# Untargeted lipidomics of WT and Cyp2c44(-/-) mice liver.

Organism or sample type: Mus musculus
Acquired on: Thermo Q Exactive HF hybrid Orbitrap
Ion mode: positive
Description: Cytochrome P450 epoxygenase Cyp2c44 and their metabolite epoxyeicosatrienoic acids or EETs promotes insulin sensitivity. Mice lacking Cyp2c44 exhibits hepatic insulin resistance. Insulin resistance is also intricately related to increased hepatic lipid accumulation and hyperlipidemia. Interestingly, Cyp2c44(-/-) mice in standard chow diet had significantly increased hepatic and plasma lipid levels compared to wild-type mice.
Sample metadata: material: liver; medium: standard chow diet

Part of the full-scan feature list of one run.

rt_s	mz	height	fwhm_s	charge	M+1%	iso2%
376	710.4604	4.8e6	5	1	37	-
376	421.3673	3.4e6	7	1	24	-
376	436.3549	2.9e6	4	-	-	-
377	696.4462	4.0e6	5	1	36	-
377	1005.6883	3.3e6	4	-	-	-
377	1131.7542	1.5e6	6	1	83	-
377	1313.8832	1.5e6	4	-	-	-
378	527.3553	5.5e6	6	-	-	-
378	525.2871	1.2e6	5	-	-	-
379	521.4096	5.7e6	7	-	-	-
379	524.5951	4.8e6	6	-	-	-
379	1069.7146	4.2e6	4	1	77	-
379	524.1567	3.7e6	6	-	-	-
379	508.3387	2.3e6	5	1	31	-
379	725.5793	1.8e6	4	-	-	-
379	1571.0933	1.7e6	4	1	107	-
379	522.4040	1.7e6	6	-	-	-
379	261.9288	1.1e6	4	-	-	-
380	440.4088	5.6e6	8	1	40	-
380	850.5940	5.2e6	3	1	40	-
380	760.4765	4.6e6	5	1	45	-
380	423.3823	3.4e6	6	1	30	-
380	521.3856	3.3e6	6	-	-	-
380	1351.9006	2.9e6	4	-	-	-
380	1229.8613	1.9e6	3	-	-	-
380	582.4242	1.9e6	5	-	-	-
380	1058.7217	1.6e6	3	2	116	-
381	472.3995	5.4e6	5	1	34	-
381	838.5218	4.6e6	5	1	44	-
381	718.3994	4.5e6	6	1	50	-
381	850.5221	4.1e6	5	1	58	-
381	1145.7713	4.0e6	5	1	61	-
381	394.3309	1.9e6	4	-	-	-
381	728.4840	1.7e6	5	-	-	-
381	462.3684	1.7e6	4	-	-	-
381	644.3900	9.0e6	6	1	33	-
381	588.3429	8.4e6	4	1	31	-
381	322.2739	2.7e6	5	-	-	-
381	702.4709	2.1e6	5	1	41	-
381	660.4222	1.8e6	4	-	-	-
